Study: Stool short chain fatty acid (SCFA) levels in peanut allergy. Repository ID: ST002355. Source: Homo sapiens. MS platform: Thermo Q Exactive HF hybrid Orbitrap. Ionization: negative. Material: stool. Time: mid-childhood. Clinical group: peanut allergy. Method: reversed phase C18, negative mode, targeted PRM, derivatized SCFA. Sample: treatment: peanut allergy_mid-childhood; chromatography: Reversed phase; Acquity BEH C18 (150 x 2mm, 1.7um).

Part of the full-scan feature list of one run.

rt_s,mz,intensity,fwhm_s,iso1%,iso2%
400,252.0992,5.0e3,4,-,-
400,414.8908,6.6e3,21,-,-
400,167.0708,5.3e3,17,-,-
400,272.9447,6.6e3,20,-,-
400,384.8757,6.2e3,4,-,-
400,210.9291,5.6e3,2,-,-
400,233.9106,5.4e3,4,-,-
401,355.8939,6.1e3,8,-,-
401,255.8224,5.7e3,3,-,-
401,178.9936,5.4e3,5,-,-
401,263.8898,8.0e3,40,-,-
401,168.9054,7.4e3,2,-,-
401,296.0893,5.0e3,14,-,-
401,215.0098,1.7e4,3,-,-
402,234.0523,9.1e3,3,-,-
402,339.9123,8.4e3,6,-,-
402,421.8431,7.2e3,5,-,-
402,180.9121,6.6e3,15,-,-
402,226.9114,6.0e3,11,-,-
402,290.9496,5.4e3,9,-,-
402,418.8468,5.0e3,5,-,-
402,222.9617,1.0e4,11,-,-
402,290.9717,7.1e3,10,-,-
402,492.8067,5.7e3,19,-,-
402,228.9942,5.1e3,4,-,-
402,165.9313,4.9e3,4,-,-
402,174.9141,2.3e4,9,-,-
402,249.9423,5.3e3,5,-,-
402,162.9819,5.2e3,31,-,-
402,288.9016,5.1e3,3,-,-
403,352.1270,1.3e4,3,-,-
403,413.0174,6.5e3,2,-,-
403,238.0471,1.2e4,4,-,-
403,220.0728,6.5e3,2,-,-
404,276.9226,7.3e3,19,-,-
404,210.9297,5.5e3,3,-,-
404,235.9910,1.5e4,2,-,-
404,181.0162,9.9e3,2,-,-
404,294.9154,6.8e3,11,-,-
404,266.9104,5.7e3,6,-,-
404,475.8607,5.7e3,8,-,-
404,261.8928,1.1e4,11,-,-
404,168.9056,7.6e3,6,-,-
404,226.9004,5.7e3,5,-,-
404,296.8907,5.6e3,6,-,-
404,336.8595,5.0e3,3,-,-
405,162.8384,2.3e4,62,-,-
405,377.8582,5.4e3,13,-,-
405,200.9193,5.0e3,12,-,-
405,174.9147,2.4e4,2,-,-
405,235.8621,1.7e4,7,-,-
405,159.8861,1.5e4,7,-,-
405,257.8195,6.8e3,7,-,-
405,434.8743,6.0e3,2,-,-
405,226.9696,5.8e3,13,-,-
405,201.8948,5.8e3,3,-,-
405,278.9715,5.3e3,16,-,-
405,209.9189,5.1e3,7,-,-
405,180.8123,8.8e3,13,-,-
405,421.8430,7.2e3,5,-,-
405,390.8752,6.8e3,10,-,-
405,182.8996,6.7e3,48,-,-
405,242.8762,6.4e3,32,-,-
405,210.8839,6.3e3,37,-,-
405,169.0113,5.4e3,2,-,-
405,448.1895,1.6e4,3,-,-
405,237.9077,6.2e3,2,-,-
405,183.9271,5.0e3,3,-,-
406,464.0531,2.5e4,3,-,-
406,355.1267,8.7e3,3,-,-
406,366.9314,7.9e3,38,-,-
406,154.0138,7.9e3,6,-,-
406,325.9069,6.4e3,10,-,-
406,165.0187,6.0e3,6,-,-
406,182.9881,5.8e3,13,-,-
406,189.0529,5.0e3,6,-,-
406,319.1053,1.2e4,3,-,-
406,196.9216,7.9e3,13,-,-
406,282.1292,7.8e3,5,-,-
406,411.8555,5.9e3,8,-,-
406,199.8992,1.5e4,7,-,-
406,420.8605,8.5e3,36,-,-
406,213.9037,5.1e3,4,-,-
407,161.8841,5.8e3,4,-,-
407,168.9197,5.7e3,5,-,-
407,290.9716,5.5e3,5,-,-
407,250.8878,5.1e3,8,-,-
407,355.8940,6.1e3,4,-,-
407,198.0791,5.2e3,1,-,-
407,184.9499,5.0e3,2,-,-
408,210.9299,5.5e3,3,-,-
408,189.8703,5.1e3,3,-,-
408,197.8896,5.4e3,4,-,-
409,323.9387,7.2e3,5,-,-
409,180.9121,5.5e3,5,-,-
409,212.0200,2.5e4,48,-,-
409,219.8626,6.4e3,7,-,-
409,165.0299,1.2e4,3,-,-
409,287.9132,7.0e3,16,-,-
410,325.1180,2.6e4,3,-,-
410,324.8827,7.7e3,10,-,-
410,487.1707,7.0e3,2,-,-
410,165.9313,6.4e3,4,-,-
410,284.9324,5.4e3,4,-,-
410,168.9055,7.9e3,4,-,-
410,243.0110,6.8e3,9,-,-
410,277.9371,5.7e3,2,-,-
410,190.9749,5.5e3,5,-,-
410,463.8969,5.4e3,5,-,-
410,215.0097,2.0e4,1,-,-
410,207.9843,7.7e3,8,-,-
410,235.9626,6.7e3,10,-,-
410,177.9518,5.5e3,11,-,-
410,166.0133,5.2e3,2,-,-
411,213.0507,2.1e4,1,-,-
411,277.0674,7.7e3,21,-,-
411,348.8597,7.0e3,8,-,-
411,280.0078,6.0e3,2,-,-
411,288.9151,8.0e3,6,-,-
411,334.1416,7.2e3,3,-,-
411,418.8467,5.2e3,4,-,-
411,390.8752,5.8e3,4,-,-
411,294.9153,5.3e3,2,-,-
411,413.8900,1.7e4,33,-,-
411,159.8932,6.6e3,13,-,-
411,175.9412,5.3e3,4,-,-
412,188.1006,1.4e4,23,-,-
412,366.8880,1.1e4,5,-,-
412,232.9982,9.2e3,22,-,-
412,352.9200,7.6e3,14,-,-
412,282.8802,5.4e3,15,-,-
412,235.8614,1.8e4,12,-,-
412,221.9028,1.6e4,12,-,-
412,278.1044,1.3e4,2,-,-
413,164.9986,1.3e4,8,-,-
413,182.9455,7.9e3,3,-,-
413,212.2807,2.2e4,4,-,-
413,199.8993,1.2e4,7,-,-
413,199.0019,1.2e4,2,-,-
413,349.0797,2.6e4,4,-,-
413,169.0915,2.4e4,3,-,-
413,200.9329,2.0e4,9,-,-
413,288.9538,1.5e4,26,-,-
413,326.0913,1.3e4,2,-,-
414,289.1207,2.6e4,5,-,-
414,317.0252,2.5e4,3,-,-
414,174.9151,2.5e4,2,-,-
414,313.0010,2.0e4,5,-,-
414,277.0971,1.7e4,5,-,-
414,415.9861,1.6e4,4,-,-
414,354.0328,1.5e4,3,-,-
414,317.1519,1.3e4,4,-,-
414,313.9907,9.3e3,5,-,-
414,487.9855,2.2e4,3,-,-
414,482.1285,2.0e4,4,-,-
414,173.0814,2.0e4,9,-,-
414,288.9370,1.4e4,6,-,-
414,367.9071,1.4e4,7,-,-
415,356.0320,2.3e4,3,-,-
415,424.0197,2.3e4,3,-,-
415,252.0751,2.0e4,3,-,-
415,194.9884,1.5e4,7,-,-
415,349.9954,2.2e4,5,-,-
415,209.0792,2.2e4,3,-,-
415,258.1037,2.1e4,5,-,-
415,294.9538,1.9e4,3,-,-
415,235.9900,1.8e4,8,-,-
415,408.0098,1.2e4,4,-,-
415,251.1483,1.2e4,5,-,-
415,151.0118,9.5e3,63,-,-
415,162.0190,1.8e4,5,-,-
415,201.9321,1.5e4,29,-,-
415,379.9227,1.3e4,3,-,-
415,273.9190,1.2e4,67,-,-
415,407.8729,1.1e4,3,-,-
415,211.0916,2.5e4,3,-,-
415,224.9214,1.9e4,66,-,-
415,250.9651,1.5e4,6,-,-
416,277.8772,1.2e4,100,-,-
416,192.9323,1.2e4,4,-,-
416,152.0457,1.0e4,2,-,-
416,326.0914,1.4e4,2,-,-
416,369.8616,1.4e4,3,-,-
416,241.8923,1.2e4,10,-,-
417,174.9962,2.6e4,6,-,-
417,324.9086,9.4e3,12,-,-
417,460.1591,1.4e4,2,-,-
417,218.3207,1.3e4,1,-,-
417,210.9836,1.2e4,3,-,-
417,181.0158,1.2e4,15,-,-
417,282.9501,1.2e4,59,-,-
417,245.0469,9.2e3,2,-,-
417,188.1006,8.7e3,1,-,-
417,332.9382,1.8e4,4,-,-
417,316.8879,1.6e4,4,-,-
417,309.8706,1.3e4,40,-,-
417,289.9975,1.2e4,3,-,-
417,216.9665,1.2e4,10,-,-
417,218.9702,1.2e4,41,-,-
417,333.8953,9.9e3,11,-,-
417,305.9717,9.1e3,2,-,-
417,390.8752,7.9e3,11,-,-
417,272.9547,7.4e3,49,-,-
417,167.0707,7.0e3,5,-,-
417,376.9046,6.5e3,3,-,-
417,152.9247,6.0e3,2,-,-
417,306.9616,1.2e4,3,-,-
417,160.8921,7.7e3,7,-,-
417,187.8885,7.0e3,5,-,-
417,249.9052,7.0e3,7,-,-
418,188.9072,1.2e4,9,-,-
418,199.8987,1.1e4,5,-,-
418,271.9249,1.0e4,26,-,-
418,430.8625,9.7e3,42,-,-
418,182.8997,9.3e3,3,-,-
418,169.0500,9.2e3,11,-,-
418,334.8811,6.8e3,3,-,-
418,200.9192,5.1e3,2,-,-
418,292.1057,1.9e4,4,-,-
418,342.9668,1.8e4,4,-,-
418,304.9639,1.7e4,3,-,-
418,248.9190,1.6e4,31,-,-
418,316.8750,1.4e4,66,-,-
418,351.9014,9.0e3,22,-,-
418,352.8727,8.8e3,20,-,-
418,254.9418,6.6e3,2,-,-
418,287.9131,6.3e3,44,-,-
418,277.9370,5.8e3,5,-,-
418,166.0120,5.1e3,2,-,-
418,294.9154,5.6e3,2,-,-
418,213.1608,1.8e4,2,-,-
418,356.8313,1.6e4,66,-,-
418,396.8919,1.0e4,10,-,-
418,181.0170,7.9e3,2,-,-
418,222.8858,6.8e3,6,-,-
418,295.8822,6.5e3,8,-,-
418,169.0864,6.3e3,2,-,-
418,163.0394,5.8e3,3,-,-
418,158.0145,5.6e3,7,-,-
418,355.8940,5.4e3,3,-,-
418,369.9224,5.0e3,8,-,-
419,174.9977,1.9e4,2,-,-
419,343.8941,9.0e3,4,-,-
419,232.9982,7.4e3,5,-,-
419,240.9030,6.9e3,3,-,-
419,284.9547,6.8e3,14,-,-
419,336.8595,6.6e3,3,-,-
419,308.8989,5.8e3,8,-,-
419,210.8838,5.7e3,14,-,-
419,481.8776,5.3e3,9,-,-
419,174.9141,2.5e4,13,-,-
419,309.8569,7.9e3,64,-,-
419,192.9707,7.4e3,63,-,-
419,421.8432,6.4e3,23,-,-
419,378.8459,5.2e3,2,-,-
420,355.8559,8.1e3,8,-,-
420,183.9127,6.6e3,5,-,-
420,323.9096,5.4e3,5,-,-
420,190.8814,5.1e3,7,-,-
420,272.9447,8.0e3,33,-,-
420,309.8801,6.7e3,28,-,-
420,300.9196,6.6e3,15,-,-
420,237.9562,6.2e3,3,-,-
420,316.0944,6.2e3,2,-,-
420,453.8218,5.7e3,3,-,-
420,288.9151,5.6e3,5,-,-
420,318.9527,5.6e3,2,-,-
420,363.8763,5.5e3,1,-,-
420,264.9349,1.7e4,66,-,-
420,209.8336,9.9e3,32,-,-
420,339.9104,7.4e3,6,-,-
420,324.8827,6.8e3,7,-,-
420,325.9069,5.6e3,2,-,-
420,210.9290,5.5e3,3,-,-
421,174.9958,2.4e4,3,-,-
421,181.9264,7.6e3,51,-,-
421,220.9128,5.3e3,4,-,-
421,328.8950,8.0e3,31,-,-
421,151.0393,7.8e3,48,-,-
421,284.9324,6.9e3,3,-,-
421,278.9714,5.9e3,5,-,-
421,226.8712,5.7e3,9,-,-
421,402.8995,5.5e3,4,-,-
421,219.8625,5.3e3,2,-,-
421,235.9626,5.2e3,3,-,-
421,199.8988,1.3e4,5,-,-
421,250.8843,7.6e3,12,-,-
421,475.8606,6.1e3,14,-,-
421,360.9750,5.8e3,4,-,-
421,185.0428,5.0e3,6,-,-
421,354.8963,7.2e3,13,-,-
421,194.9664,5.3e3,5,-,-
421,411.8556,5.1e3,4,-,-
421,301.0310,5.0e3,6,-,-
422,168.9054,8.0e3,4,-,-
422,225.9157,7.1e3,64,-,-
422,373.9058,1.0e4,11,-,-
422,226.9696,6.7e3,5,-,-
422,310.8582,6.2e3,11,-,-
422,185.0063,9.9e3,27,-,-
422,231.9556,5.1e3,5,-,-
422,438.8747,5.1e3,8,-,-
422,327.9745,1.2e4,62,-,-
422,209.0792,9.1e3,8,-,-
422,389.8925,6.7e3,23,-,-
422,254.9419,6.4e3,13,-,-
422,227.9243,6.3e3,33,-,-
422,163.0394,6.1e3,16,-,-
422,288.9014,5.6e3,5,-,-
422,290.9716,5.5e3,6,-,-
422,252.9037,5.2e3,3,-,-
422,356.9247,4.9e3,2,-,-
423,235.9912,1.3e4,2,-,-
423,207.9845,6.2e3,3,-,-
423,234.7615,5.0e3,4,-,-
423,294.0738,8.3e3,2,-,-
423,318.9528,5.2e3,5,-,-
424,244.9398,7.7e3,65,-,-
424,242.8768,6.9e3,9,-,-
424,197.0428,6.2e3,55,-,-
424,287.9061,9.9e3,18,-,-
424,316.9066,6.7e3,4,-,-
424,362.9417,5.9e3,5,-,-
424,168.9197,5.8e3,8,-,-
424,296.0892,1.7e4,4,-,-
424,228.9603,1.2e4,42,-,-
424,330.8997,1.0e4,66,-,-
424,335.1005,5.9e3,4,-,-
424,401.8831,5.3e3,4,-,-
424,308.9075,4.9e3,5,-,-
425,215.0097,2.4e4,3,-,-
425,198.9223,1.1e4,10,-,-
425,249.9194,8.4e3,16,-,-
425,180.9121,5.6e3,8,-,-
425,257.8195,5.5e3,7,-,-
425,154.8977,8.6e3,9,-,-
425,327.9073,5.8e3,6,-,-
425,290.9496,6.2e3,27,-,-
426,241.0390,6.7e3,2,-,-
426,223.0283,5.7e3,2,-,-
426,478.1257,5.3e3,2,-,-
426,288.9014,5.2e3,8,-,-
426,339.9122,7.7e3,4,-,-
426,469.9141,5.3e3,2,-,-
426,235.9908,1.6e4,5,-,-
426,181.0162,1.1e4,7,-,-
426,207.9845,6.9e3,5,-,-
426,167.0708,6.2e3,21,-,-
426,158.0145,5.5e3,2,-,-
426,174.9970,2.3e4,7,-,-
426,287.0449,1.1e4,3,-,-
426,168.9056,8.2e3,5,-,-
426,155.0307,7.6e3,64,-,-
426,243.0109,6.8e3,13,-,-
426,308.8989,5.9e3,1,-,-
426,222.8859,5.7e3,2,-,-
426,190.9751,5.6e3,3,-,-
428,171.0194,8.3e3,7,-,-
428,174.9144,2.5e4,6,-,-
428,366.8881,9.6e3,12,-,-
428,242.8765,6.6e3,18,-,-
428,463.8968,5.9e3,11,-,-
428,340.0614,5.6e3,2,-,-
428,223.9021,1.1e4,60,-,-
428,411.8554,6.1e3,7,-,-
428,377.8443,4.9e3,4,-,-
428,325.9069,6.2e3,2,-,-
428,180.9121,5.6e3,8,-,-
428,288.9150,5.4e3,3,-,-
429,232.9982,7.6e3,48,-,-
429,363.8892,5.3e3,4,-,-
429,316.9066,6.9e3,11,-,-
429,197.8895,6.7e3,11,-,-
429,201.8949,6.5e3,2,-,-
429,355.8939,6.2e3,26,-,-
429,392.7813,6.1e3,4,-,-
429,345.8648,5.4e3,7,-,-
429,189.0529,5.3e3,9,-,-
430,339.8851,1.2e4,66,-,-
430,274.9607,9.6e3,65,-,-
430,252.9037,7.6e3,15,-,-
430,352.1712,2.3e4,3,-,-
430,443.8318,1.1e4,35,-,-
430,157.0499,1.1e4,20,-,-
430,273.9237,1.0e4,66,-,-
430,174.0016,7.7e3,57,-,-
430,168.9054,6.7e3,2,-,-
430,291.8655,5.0e3,8,-,-
430,159.8861,1.2e4,59,-,-
430,255.8224,6.8e3,26,-,-
430,482.8126,6.5e3,5,-,-
430,183.9128,5.8e3,13,-,-
430,400.9101,5.2e3,3,-,-
431,360.9750,5.3e3,13,-,-
431,220.9128,5.3e3,12,-,-
431,171.9859,4.9e3,3,-,-
431,290.9716,6.1e3,7,-,-
431,207.9847,5.6e3,2,-,-
432,377.0666,1.7e4,3,-,-
432,455.0831,1.1e4,3,-,-
